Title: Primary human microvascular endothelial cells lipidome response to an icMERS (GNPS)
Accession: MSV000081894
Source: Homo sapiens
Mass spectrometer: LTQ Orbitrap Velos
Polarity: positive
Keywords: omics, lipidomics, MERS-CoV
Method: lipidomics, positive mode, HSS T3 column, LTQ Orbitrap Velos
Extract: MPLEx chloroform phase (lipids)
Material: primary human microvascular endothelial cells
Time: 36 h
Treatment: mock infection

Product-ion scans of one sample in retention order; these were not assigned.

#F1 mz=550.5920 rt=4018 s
strong (>30%): 284.3491
medium (5-30%): 532.6496
weak (<5%): 533.6113 531.6803 294.3668 284.9693 256.3077

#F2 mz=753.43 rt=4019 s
strong (>30%): 736.4295 735.7229 734.8012 697.6036 696.6423 379.3449 361.3555
medium (5-30%): 717.7748 695.7791 612.6248 393.3606 392.2863 390.2777 389.3409 365.3256 364.3526 339.9624
weak (<5%): 723.6218 707.9583 694.6127 693.7523 692.6266 665.8876 640.3757 624.7646 524.6765 363.6625 362.3158

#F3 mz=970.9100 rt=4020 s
strong (>30%): 953.1016 935.1370
medium (5-30%): 937.0092 936.0342 926.0554 925.1147 913.0651 911.0594 897.0667 883.3217 866.9467 840.8646 828.9656 822.8052 796.7407 607.5524 577.5396 575.6581 547.6511 545.8621 521.4879 509.5689 493.5294 491.4587 467.5018 465.5549 463.4839 383.3484

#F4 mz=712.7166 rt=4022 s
strong (>30%): 694.7748 656.6036
medium (5-30%): 695.7159 693.9827 677.7096 655.7603 654.9701 629.7543 611.6996 600.6086 586.6319 551.6357 523.5399 522.5247 495.4720 494.4667 467.4287 413.4348 412.4148 411.4562
weak (<5%): 676.8884 663.8679 659.7553 657.5844 565.6356 521.5936 466.2250 439.4558

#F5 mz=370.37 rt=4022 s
strong (>30%): 352.3992 300.2880
medium (5-30%): 353.2849 324.3842 323.3709 161.1360
weak (<5%): 282.3164 274.3453 260.2747 247.2239 230.2910 217.1163 216.1924 204.2551 202.1943 176.1965 175.1970 150.1710 135.1327 106.1292

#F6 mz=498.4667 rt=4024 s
strong (>30%): 338.4211

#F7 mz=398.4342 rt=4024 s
strong (>30%): 398.4365 328.3580 310.3475
medium (5-30%): 338.3790 312.3635 311.3555
weak (<5%): 356.3893 354.4102 296.3313

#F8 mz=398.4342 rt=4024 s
strong (>30%): 311.3774
medium (5-30%): 312.3722
weak (<5%): 296.3566

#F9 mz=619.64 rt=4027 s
strong (>30%): 619.6319 123.1170 109.1012
medium (5-30%): 601.6309 583.6203 191.1798 165.1641 163.1484 151.1484 149.1328 139.1121 137.1328 135.1171 129.0911 125.1326 125.0963 121.1013 111.1168 107.0856 99.0803 97.1011 95.0854
weak (<5%): 205.1950 177.1643 167.1434 157.1227 153.1277 111.0804

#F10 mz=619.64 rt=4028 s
strong (>30%): 601.6556
medium (5-30%): 600.7712 583.6411 561.6996
weak (<5%): 602.7659 591.7138 577.6122 563.6273 559.6765 545.5715 543.5865 451.5365 437.4073 409.3561 353.3619 352.3605 296.2779 193.1993 163.1602 149.1932 137.1648

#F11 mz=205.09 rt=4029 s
strong (>30%): 205.0883 182.8098 149.1328 135.0811 123.1172 106.0598

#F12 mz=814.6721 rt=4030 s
strong (>30%): 451.4151 423.3839 313.2744 184.0737
medium (5-30%): 502.4023 404.4253 395.3524 392.2932 364.2617 341.3056 339.2896 294.3158 185.0772 109.1012 97.1010 95.0855
weak (<5%): 629.5500 474.3711 420.3249 377.3775 367.3212 349.3468 266.2848 257.2478 135.1171 124.9999 123.1170 111.1169

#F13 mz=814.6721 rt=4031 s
strong (>30%): 796.7468 502.4240 392.2893
medium (5-30%): 795.8712 673.7215 629.5867 495.4973 476.5026 474.3604 451.4296 423.3814 420.3549 364.2862 313.3241 184.0746
weak (<5%): 467.4645 448.3730 395.3763

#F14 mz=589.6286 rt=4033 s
strong (>30%): 571.6393
medium (5-30%): 553.6299 533.5128 531.5845 193.1935 179.1747 165.1247 151.1949
weak (<5%): 572.5848 570.6764 551.5895 547.5643 519.5891 515.6079 505.4897 487.5284 477.6531 463.4902 449.5388 421.4622 393.4821 379.4392 337.3969 324.2864 139.1633 137.1752 125.0819 123.1147

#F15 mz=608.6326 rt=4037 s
strong (>30%): 591.6016 590.6950
medium (5-30%): 589.8942 573.6392 572.7353 562.6219 552.4846 495.5303 356.3651 352.3863 341.3741 340.3850 323.2878 309.3180 300.3035 296.3405 267.2527 253.2359
weak (<5%): 578.6058 565.6471 555.5485 548.6491 494.5548 491.4717 353.4178 342.3879 324.3482 284.3104

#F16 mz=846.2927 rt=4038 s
strong (>30%): 221.0847 184.0736
medium (5-30%): 299.0620 295.1034 281.0514 239.0952 225.0433 185.0774 149.0451
weak (<5%): 369.1212 355.0701 207.0329 147.0659 125.0001

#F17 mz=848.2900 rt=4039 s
strong (>30%): 239.0953 225.0434 221.0848 184.0736 149.0450
medium (5-30%): 355.0702 301.0603 300.0621 299.0622 297.1013 296.1049 295.1031 283.0489 282.0521 281.0515 241.0922 240.0964 227.0394 226.0432 223.0812 222.0850 209.0120 207.0325 185.0773 167.0556 151.0415 150.0441 147.0658

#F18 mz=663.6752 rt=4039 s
strong (>30%): 551.3296 495.2664
medium (5-30%): 607.3936 439.2036
weak (<5%): 645.6630 350.3792 123.1172 109.1015 97.1008 95.0853

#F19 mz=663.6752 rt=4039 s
strong (>30%): 607.4070
medium (5-30%): 646.7493 645.7213 551.3220
weak (<5%): 644.8669 627.6476

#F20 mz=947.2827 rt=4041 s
strong (>30%): 931.0680 929.9528 912.9006 895.8198 894.8710 889.8636 649.5352 614.6369 613.6266
medium (5-30%): 931.9731 913.8271 912.1417 893.8209 888.8279 887.8901 877.9219 876.7761 871.8223 794.8288 771.6321 665.6223 651.5823 615.4944 612.8737 601.6166 600.5344 599.5141 550.7025

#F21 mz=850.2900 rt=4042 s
strong (>30%): 225.0434 223.0812 221.0847 184.0736 149.0451
medium (5-30%): 357.0681 301.0593 300.0621 299.0620 297.1011 295.1040 283.0482 282.0508 281.0522 241.0912 240.0955 239.0948 227.0398 226.0434 224.0812 222.0851 209.0281 207.0323 167.0556 151.0416 150.0436 147.0654
weak (<5%): 371.1191

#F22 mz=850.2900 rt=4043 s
strong (>30%): 833.1160 831.9835 373.0685 372.1360 371.1262 370.1445 369.0555 298.0865 297.0703 296.1508 295.0606 283.0328 223.0786 222.0338 221.0569 184.1225
medium (5-30%): 793.7367 576.5618 550.5594 522.4933 521.3324 299.1226 282.1411 281.0384 225.0140 224.0569 209.0020 207.0740

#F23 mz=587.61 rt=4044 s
strong (>30%): 569.5975
medium (5-30%): 570.5214 551.6180 529.6140 191.1373 177.1469 167.1035
weak (<5%): 543.5827 531.6913 517.5411 513.5855 503.4843 461.4986 391.4554 377.4612 285.3009 233.2682 219.2427 205.1608 193.2375 165.1723 149.1355 137.1649 125.1171 123.1286

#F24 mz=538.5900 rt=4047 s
strong (>30%): 521.5869 520.6749
medium (5-30%): 519.7652 370.4211 342.3798 300.3546 296.3706 272.3364 268.3183 254.2998
weak (<5%): 384.3975 356.4181

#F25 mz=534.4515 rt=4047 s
strong (>30%): 516.5560 504.5534 308.3324 296.3324 266.2842 137.1329 123.1169 111.1169 109.1011 97.1009 95.0855

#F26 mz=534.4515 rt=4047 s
strong (>30%): 516.6096
medium (5-30%): 517.4664 515.5787 506.7295 504.5530 498.5197 490.5675 478.5200 268.2539 266.2398 179.1965 165.1221
weak (<5%): 492.5971

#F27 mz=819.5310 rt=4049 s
strong (>30%): 463.4793 445.4968
medium (5-30%): 802.3826 800.9749 634.7144 322.0245 184.1125
weak (<5%): 678.7635

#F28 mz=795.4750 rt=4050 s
strong (>30%): 421.4362 403.4477
medium (5-30%): 778.5612 777.8289 776.8452 739.8082 738.7843 654.6768 339.9990 184.0913
weak (<5%): 759.9733 653.7499 493.5248 319.3868

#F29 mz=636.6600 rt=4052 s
strong (>30%): 619.6392 618.6682
medium (5-30%): 601.6287 590.6624 580.5967 353.3546 352.3776 340.3625 337.3436 314.2622 296.3083 281.1406 267.2357
weak (<5%): 608.7874 604.7630 600.6518 594.6853 576.6284 370.3394 338.3841 324.3525 323.3598 309.3106 300.2525 297.3352 295.2893 282.3473 268.2964

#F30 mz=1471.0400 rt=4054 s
strong (>30%): 1457.2267 1453.1840 1427.6652 1413.2358 1393.0588 1353.5062 1191.4429 1188.9633 1170.9031 1161.6089 895.5354 888.7660 878.6508 877.7665 870.6290 868.5234 867.5262 847.6188 762.5535 711.7727 618.9299 602.5652
medium (5-30%): 1043.0521 935.9323 892.0281 858.6364 848.7565 735.6874

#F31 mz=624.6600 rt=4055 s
strong (>30%): 607.6893 606.7338 605.7230 589.6734 356.4341
medium (5-30%): 588.8073 571.6589 568.6510 368.4411 355.4128 340.3123 324.3474 323.3294 300.3511 299.3307 296.3425 268.2590

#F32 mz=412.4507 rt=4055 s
strong (>30%): 412.4523 300.3266 284.3318 282.3161
medium (5-30%): 283.3240
weak (<5%): 368.4259 366.4101

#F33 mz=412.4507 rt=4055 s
strong (>30%): 300.3104 284.3118 283.3098 282.3543
medium (5-30%): 412.4500 368.4433
weak (<5%): 366.4022 300.9775

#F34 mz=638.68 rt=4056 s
strong (>30%): 621.6937 620.7305
medium (5-30%): 603.6971 602.7203 592.7551 585.7530 583.5359 578.6727 577.6384 576.7289 563.6053 562.6801 338.3493
weak (<5%): 630.1019 619.8257 582.4294 559.6610 549.6800 548.7767 386.4109 382.3731 370.3539 356.4419 352.3661 300.2769 298.3510 283.2856 282.3362

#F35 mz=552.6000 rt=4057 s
strong (>30%): 534.6631 533.6811

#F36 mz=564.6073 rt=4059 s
strong (>30%): 284.3495
medium (5-30%): 547.6009 546.6940
weak (<5%): 312.3864

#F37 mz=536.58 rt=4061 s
strong (>30%): 518.7451
medium (5-30%): 519.6098 502.9868 492.5960 326.3947 312.3338 298.3289 284.3553 281.0945 280.3412
weak (<5%): 528.0732 501.5994 478.4341 308.3340 270.2864

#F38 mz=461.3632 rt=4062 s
strong (>30%): 443.3828 321.2327 307.1570 303.1446 289.1192 155.1051 141.1236 99.1086 85.0928
medium (5-30%): 167.0004 148.9876 113.0954
weak (<5%): 444.4123 405.2380 403.3886 233.2387 191.2375 163.1710

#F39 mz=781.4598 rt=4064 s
strong (>30%): 407.3839 389.4064
medium (5-30%): 764.5608 763.8113 762.8379 725.6868 340.0099
weak (<5%): 746.7183 745.7992 725.0161 723.9611 390.2683

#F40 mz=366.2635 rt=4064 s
strong (>30%): 197.0597
medium (5-30%): 344.0097 238.0090 200.1862

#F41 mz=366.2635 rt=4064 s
strong (>30%): 349.3177 338.3635 324.3686 311.2912
medium (5-30%): 361.1664 331.2846 330.2938 321.3496 320.3551 309.2171 306.3051 295.1004 293.2752 292.0546 274.2745 257.1962 255.2109 243.2558 238.8378 236.2443 233.1800 179.1871 164.9610 123.1186 121.0620 111.1237 99.1238 95.1118

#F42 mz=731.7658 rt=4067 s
strong (>30%): 713.7404
medium (5-30%): 714.7240 695.8762 685.7841 675.7066 671.8035 312.3049 311.3401 193.2248
weak (<5%): 701.8531 696.7115 687.8431 686.8636 673.7474 669.8324 657.6684 645.7153 643.6791 585.7355 571.7535 561.7222 501.6979 463.5309 207.2616 184.0303 165.1156 151.1611

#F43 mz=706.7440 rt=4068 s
strong (>30%): 184.0736
medium (5-30%): 706.7501
weak (<5%): 688.6992 340.3228 123.1170 111.1165 109.1012 97.1013 95.0851

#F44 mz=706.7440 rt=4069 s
strong (>30%): 689.6971 688.7354
medium (5-30%): 687.9304 671.6784 670.7186 648.7159 398.4652 184.0176
weak (<5%): 674.7235 672.8062 661.7941 660.8326 650.7554 646.7228 643.7809 632.7499 565.6227 366.3429 338.3228

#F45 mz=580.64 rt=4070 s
strong (>30%): 563.6668 562.7001 520.6070 328.4053 300.3583 272.3051
medium (5-30%): 561.6735 548.5828 545.6846 519.5869 481.5737 356.4426 352.3873 314.3561 310.3876 301.3465 296.3549 268.3084
weak (<5%): 544.6761 534.6392

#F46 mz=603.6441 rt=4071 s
strong (>30%): 585.6845 265.2815
medium (5-30%): 584.7687 567.6279 561.6370 547.6514 545.6261 529.5580 477.4390 435.4976 393.3935 321.3175 247.2363 165.1649 151.1457
weak (<5%): 586.7012 557.6343 543.7381 527.7167 463.5207 421.4704 365.2566 351.3478 309.2811 179.1843 149.1399 137.1056 135.1252

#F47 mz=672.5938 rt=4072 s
strong (>30%): 420.3482 284.3461
medium (5-30%): 402.3362 150.0190
weak (<5%): 655.7243 654.7515

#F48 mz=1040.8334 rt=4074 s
strong (>30%): 1023.2075 987.7854
medium (5-30%): 1024.2263 1022.2963 1011.0184 1005.9241 1005.0516 994.9725 983.0377 982.2449 981.0855 980.4539 979.0972 953.0489 914.7688 910.9525 906.1181 834.7014 786.7501 774.6896 746.6548 579.7244 577.6486 551.6693 548.6262 458.3848 436.3495 309.3216

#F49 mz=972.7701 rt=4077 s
strong (>30%): 467.4153 439.4332
medium (5-30%): 955.1084 939.0034 830.7334 814.7512 796.6661 770.7176 672.5523 671.4694 637.5876 609.6019 557.5324 495.5706 483.4007 465.4089 438.4295 437.4473 415.3007 399.2932 383.2252 381.2911 355.3334 353.3463
weak (<5%): 858.7809 579.6228 515.3875 511.5251

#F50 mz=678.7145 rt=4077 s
strong (>30%): 678.7137
medium (5-30%): 352.3948
weak (<5%): 662.7198 661.7075 660.7039 368.3895 367.3773 366.3743 356.3896 353.3976

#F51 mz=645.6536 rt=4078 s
strong (>30%): 645.6442 137.1327 123.1169 109.1012 97.1010 95.0854
medium (5-30%): 627.6441 603.6457 587.6118 207.1747 183.1382 179.1798 179.1436 165.1641 165.1277 163.1486 155.1069 151.1483 149.1329 141.0912 137.0964 135.1169 125.1326 123.0808 121.1013 113.0598 111.1168 107.0856
